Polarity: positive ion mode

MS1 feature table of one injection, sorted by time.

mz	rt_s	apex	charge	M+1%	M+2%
651.376	853	2.1e1	-	-	-
741.870	854	6.7e1	-	-	-
1450.264	854	3.4e1	-	-	-
760.322	854	3.0e1	-	-	-
1421.821	854	2.0e1	-	-	-
741.884	854	8.1e1	-	-	-
798.462	854	4.4e1	-	-	-
766.335	854	4.1e1	-	-	-
754.451	854	4.1e1	-	-	-
750.367	854	3.8e1	-	-	-
1439.841	854	3.4e1	-	-	-
1579.617	854	2.2e1	-	-	-
407.261	854	2.2e1	-	-	-
809.330	854	1.5e1	-	-	-
738.874	855	7.2e1	-	-	-
335.140	855	6.1e1	-	-	-
769.322	855	6.1e1	1	51	-
626.777	855	6.0e1	-	-	-
737.875	855	5.4e1	-	-	-
714.409	855	5.3e1	-	-	-
649.360	855	4.7e1	-	-	-
352.303	855	4.2e1	-	-	-
1446.801	855	3.6e1	-	-	-
702.370	855	3.1e1	-	-	-
831.210	855	3.1e1	-	-	-
1247.540	855	2.7e1	-	-	-
609.326	855	2.6e1	-	-	-
1451.769	855	2.5e1	-	-	-
1253.553	855	2.4e1	-	-	-
272.078	855	2.3e1	-	-	-
1477.712	855	2.3e1	-	-	-
1479.724	855	2.2e1	-	-	-
1960.939	855	1.5e1	1	87	-
383.173	855	5.4e1	-	-	-
467.239	855	4.1e1	-	-	-
253.172	855	3.7e1	-	-	-
1438.807	855	3.3e1	-	-	-
569.295	855	2.6e1	-	-	-
386.673	855	2.5e1	-	-	-
1093.551	855	2.3e1	-	-	-
706.350	855	2.3e1	-	-	-
1422.793	855	2.1e1	-	-	-
513.364	856	6.1e1	-	-	-
768.338	856	6.0e1	-	-	-
1215.601	856	3.8e1	-	-	-
435.249	856	3.0e1	-	-	-
869.259	856	2.6e1	-	-	-
665.356	856	1.7e1	-	-	-
561.300	856	7.1e1	2	54	-
1250.547	856	7.0e1	-	-	-
765.332	856	6.1e1	-	-	-
269.164	856	3.6e1	-	-	-
871.239	856	2.3e1	-	-	-
655.358	856	2.1e1	-	-	-
988.460	856	1.4e1	-	-	-
561.293	857	6.0e1	2	64	-
1252.544	857	4.0e1	-	-	-
181.119	857	1.7e1	-	-	-
676.396	857	1.5e1	-	-	-
562.297	857	5.1e1	2	60	-
598.359	857	3.8e1	-	-	-
254.081	857	2.4e1	-	-	-
245.225	858	6.0e1	-	-	-
141.985	858	2.9e1	-	-	-
261.218	858	2.6e1	-	-	-
1217.627	858	1.4e1	-	-	-
894.369	858	3.5e1	-	-	-
115.969	858	1.8e1	-	-	-
573.365	859	6.7e1	1	52	-
597.354	859	5.4e1	-	-	-
893.394	859	4.3e1	-	-	-
167.109	859	2.8e1	-	-	-
270.589	859	2.6e1	-	-	-
624.284	859	2.4e1	-	-	-
673.372	859	7.4e1	-	-	-
1043.345	859	1.6e1	-	-	-
143.961	860	5.1e1	-	-	-
417.221	860	3.8e1	-	-	-
542.163	860	3.3e1	-	-	-
917.440	860	2.1e1	-	-	-
1019.357	860	2.0e1	-	-	-
948.440	860	1.5e1	-	-	-
145.957	861	3.1e1	-	-	-
512.193	861	2.3e1	-	-	-
538.163	861	1.6e1	-	-	-
140.995	862	3.4e1	-	-	-
100.018	862	1.9e1	-	-	-
467.246	862	6.3e1	-	-	-
290.599	862	4.7e1	-	-	-
101.076	863	2.5e1	-	-	-
443.314	863	1.6e1	-	-	-
271.084	864	7.3e1	2	24	-
537.154	864	5.5e1	-	-	-
508.472	864	1.7e1	-	-	-
137.965	864	1.4e1	-	-	-
302.964	865	5.0e1	-	-	-
186.979	865	3.2e1	-	-	-
141.956	865	1.5e1	-	-	-
542.152	865	3.4e1	-	-	-
543.148	865	3.3e1	-	-	-
